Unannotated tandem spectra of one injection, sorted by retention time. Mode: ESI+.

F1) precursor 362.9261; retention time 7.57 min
pk 80.963 22
pk 90.941 100
pk 91.927 31
pk 97.116 12
pk 148.954 10
pk 149.946 10
pk 158.979 55
pk 160.005 55
pk 169.945 11
pk 202.146 13
pk 227.960 25
pk 264.028 14
pk 295.987 11
pk 306.072 10

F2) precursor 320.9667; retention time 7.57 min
pk 80.973 74
pk 82.931 49
pk 91.024 11
pk 98.962 29
pk 134.972 74
pk 140.846 18
pk 144.986 12
pk 184.940 24
pk 203.066 100
pk 252.998 18
pk 261.086 11
pk 262.953 19
pk 280.873 10
pk 303.214 11

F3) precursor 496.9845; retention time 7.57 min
pk 80.902 36
pk 83.003 18
pk 90.997 20
pk 104.953 35
pk 135.040 28
pk 158.864 32
pk 198.947 26
pk 226.980 40
pk 232.854 22
pk 234.884 23
pk 240.989 100
pk 292.950 49
pk 303.004 28
pk 360.997 40

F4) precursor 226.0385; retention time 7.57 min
pk 54.918 54
pk 56.956 5
pk 62.935 4
pk 68.975 3
pk 79.080 6
pk 81.043 21
pk 82.975 3
pk 95.085 4
pk 97.028 3
pk 99.075 4
pk 105.023 100
pk 116.973 10
pk 147.042 6
pk 165.009 3

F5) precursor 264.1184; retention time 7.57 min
pk 57.977 11
pk 80.968 7
pk 82.896 5
pk 101.019 3
pk 102.088 7
pk 123.071 9
pk 144.049 9
pk 195.986 5
pk 202.051 4
pk 204.052 48
pk 206.065 9
pk 214.124 4
pk 220.078 5
pk 222.009 100

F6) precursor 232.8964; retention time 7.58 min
pk 56.936 18
pk 80.959 16
pk 82.997 33
pk 96.905 100
pk 104.968 71
pk 135.055 17
pk 152.927 24
pk 158.956 21
pk 174.958 33
pk 176.953 31
pk 187.019 16
pk 191.008 21
pk 214.881 19
pk 215.218 30

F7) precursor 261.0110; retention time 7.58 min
pk 65.002 5
pk 80.904 100
pk 82.913 15
pk 91.030 3
pk 109.009 3
pk 133.066 4
pk 135.007 98
pk 144.911 5
pk 161.034 4
pk 176.908 4
pk 200.977 3
pk 202.983 13
pk 219.169 7
pk 243.076 6

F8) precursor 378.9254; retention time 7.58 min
pk 80.872 100
pk 82.943 49
pk 106.959 21
pk 123.110 24
pk 134.986 52
pk 143.097 34
pk 174.924 31
pk 184.951 14
pk 202.015 16
pk 203.003 21
pk 216.102 20
pk 242.811 34
pk 310.960 20
pk 321.057 24

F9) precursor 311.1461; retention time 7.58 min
pk 73.022 17
pk 80.918 8
pk 90.997 22
pk 106.979 8
pk 123.084 10
pk 135.018 30
pk 175.042 32
pk 221.075 83
pk 224.965 44
pk 230.919 20
pk 239.039 100
pk 242.912 12
pk 251.018 8
pk 252.904 7

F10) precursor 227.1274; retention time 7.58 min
pk 55.004 12
pk 57.011 10
pk 68.988 22
pk 80.947 12
pk 83.043 11
pk 87.988 18
pk 90.931 17
pk 93.054 9
pk 100.090 100
pk 108.108 10
pk 109.136 9
pk 114.052 16
pk 115.104 10
pk 123.078 10

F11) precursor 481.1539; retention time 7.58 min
pk 80.899 59
pk 82.949 48
pk 90.917 52
pk 158.884 56
pk 164.792 42
pk 208.846 42
pk 216.927 92
pk 218.974 100
pk 226.926 54
pk 231.003 25
pk 248.980 19
pk 276.915 22
pk 298.963 21
pk 344.888 24

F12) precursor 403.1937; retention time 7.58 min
pk 80.922 100
pk 82.871 46
pk 90.959 45
pk 99.031 79
pk 123.074 63
pk 140.943 47
pk 149.002 54
pk 197.026 48
pk 222.115 69
pk 225.089 100
pk 225.955 77
pk 240.053 66
pk 255.054 69
pk 296.083 87

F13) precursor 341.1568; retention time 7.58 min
pk 73.054 82
pk 80.908 33
pk 90.981 100
pk 99.017 81
pk 105.011 24
pk 123.126 14
pk 146.885 18
pk 204.956 17
pk 209.038 25
pk 222.965 16
pk 245.052 14
pk 272.949 39
pk 282.972 18
pk 324.937 24

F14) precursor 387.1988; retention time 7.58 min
pk 80.922 50
pk 102.071 32
pk 123.069 38
pk 134.911 100
pk 143.010 39
pk 183.017 28
pk 225.076 28
pk 227.024 30
pk 240.973 17
pk 245.991 19
pk 250.942 31
pk 255.171 31
pk 270.998 28
pk 301.023 19

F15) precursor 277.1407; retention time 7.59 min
pk 56.914 8
pk 82.927 100
pk 90.963 28
pk 129.111 6
pk 140.907 43
pk 149.005 9
pk 157.022 26
pk 158.969 13
pk 161.015 7
pk 162.876 15
pk 200.969 7
pk 217.208 7
pk 219.159 10
pk 235.092 46

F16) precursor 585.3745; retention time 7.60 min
pk 81.002 10
pk 84.089 8
pk 102.065 49
pk 123.137 41
pk 184.200 38
pk 202.101 45
pk 216.131 100
pk 284.101 59
pk 302.225 13
pk 371.199 65
pk 385.253 33
pk 402.190 11
pk 467.305 12
pk 485.301 22

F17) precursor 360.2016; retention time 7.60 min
pk 80.951 14
pk 99.020 23
pk 102.084 100
pk 123.079 27
pk 128.059 6
pk 141.931 7
pk 159.042 35
pk 162.913 6
pk 176.057 26
pk 184.072 7
pk 216.154 48
pk 220.012 8
pk 259.976 15
pk 360.198 99

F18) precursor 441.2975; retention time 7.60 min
pk 58.003 9
pk 80.999 41
pk 99.049 100
pk 102.080 62
pk 119.056 11
pk 123.155 29
pk 140.147 38
pk 159.081 11
pk 184.140 21
pk 202.119 10
pk 315.109 20
pk 341.310 14
pk 352.116 27
pk 373.363 14

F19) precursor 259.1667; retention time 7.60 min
pk 58.004 17
pk 64.944 24
pk 80.937 100
pk 82.921 49
pk 101.068 16
pk 111.051 16
pk 122.926 14
pk 129.024 15
pk 140.891 16
pk 158.982 31
pk 175.029 14
pk 191.022 58
pk 215.040 18
pk 241.047 22

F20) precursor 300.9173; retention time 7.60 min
pk 56.974 27
pk 81.046 38
pk 86.049 100
pk 87.086 57
pk 102.113 66
pk 105.029 80
pk 123.150 78
pk 124.144 51
pk 143.075 52
pk 175.071 32
pk 202.100 43
pk 216.133 65
pk 241.957 39
pk 242.920 44

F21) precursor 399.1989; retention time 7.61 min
pk 56.968 62
pk 70.983 32
pk 80.933 42
pk 83.009 38
pk 101.076 39
pk 111.037 35
pk 123.056 52
pk 134.946 100
pk 193.001 30
pk 199.031 99
pk 202.995 51
pk 213.119 58
pk 218.993 31
pk 299.147 48

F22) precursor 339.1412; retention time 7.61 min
pk 80.994 25
pk 82.958 14
pk 90.969 52
pk 105.033 39
pk 135.035 100
pk 144.949 16
pk 158.962 23
pk 172.967 29
pk 185.044 9
pk 203.079 92
pk 220.969 12
pk 242.840 15
pk 270.820 25
pk 279.090 10

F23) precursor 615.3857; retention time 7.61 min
pk 80.877 19
pk 102.133 32
pk 123.154 49
pk 200.176 28
pk 216.150 100
pk 246.153 34
pk 314.195 35
pk 357.131 20
pk 371.108 19
pk 371.442 19
pk 401.096 37
pk 401.477 29
pk 470.271 12
pk 515.276 28

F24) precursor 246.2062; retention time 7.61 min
pk 69.025 39
pk 72.939 44
pk 84.050 81
pk 85.007 32
pk 99.079 100
pk 101.074 65
pk 115.101 50
pk 120.083 36
pk 145.072 36
pk 146.084 60
pk 161.996 43
pk 163.980 68
pk 189.059 64
pk 204.000 42

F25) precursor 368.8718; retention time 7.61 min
pk 80.932 22
pk 90.974 18
pk 96.950 27
pk 104.980 42
pk 135.008 28
pk 148.987 100
pk 166.974 86
pk 175.031 18
pk 233.017 38
pk 242.942 20
pk 281.055 22
pk 299.060 99
pk 300.956 28
pk 327.104 34

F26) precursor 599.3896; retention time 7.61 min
pk 84.118 10
pk 102.109 35
pk 123.121 19
pk 166.077 8
pk 184.130 97
pk 202.121 9
pk 216.085 86
pk 285.200 12
pk 298.263 100
pk 302.156 21
pk 385.345 51
pk 416.220 7
pk 467.430 9
pk 499.297 28

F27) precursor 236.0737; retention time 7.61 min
pk 56.999 21
pk 58.017 8
pk 76.994 12
pk 95.116 43
pk 102.092 5
pk 104.089 12
pk 105.093 8
pk 133.026 7
pk 140.977 56
pk 175.989 8
pk 179.092 8
pk 180.114 18
pk 218.036 5
pk 218.948 100

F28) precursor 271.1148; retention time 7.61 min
pk 56.942 4
pk 80.941 12
pk 82.937 8
pk 87.986 5
pk 90.959 7
pk 104.955 38
pk 117.009 9
pk 123.135 7
pk 134.960 100
pk 142.123 5
pk 144.936 6
pk 202.087 4
pk 202.997 10
pk 242.906 6

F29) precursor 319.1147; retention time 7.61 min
pk 80.896 75
pk 82.967 12
pk 91.015 12
pk 98.999 14
pk 134.962 72
pk 138.853 12
pk 142.913 12
pk 144.932 11
pk 183.021 10
pk 190.982 22
pk 203.014 100
pk 250.935 13
pk 258.981 10
pk 261.059 15

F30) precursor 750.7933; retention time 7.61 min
pk 80.887 17
pk 90.886 17
pk 158.908 11
pk 216.864 100
pk 227.028 81
pk 255.002 11
pk 284.960 11
pk 294.836 16
pk 342.765 27
pk 352.882 28
pk 410.735 17
pk 411.131 15
pk 420.783 16
pk 479.019 12

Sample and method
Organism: Homo sapiens
Mass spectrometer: Orbitrap Eclipse
Method: MS/MS in quadrupole linear ion trap
Material: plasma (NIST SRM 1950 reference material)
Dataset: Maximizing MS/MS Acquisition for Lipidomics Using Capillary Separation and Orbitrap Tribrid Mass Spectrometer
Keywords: lipidomics, nanoLC, tribrid instrument
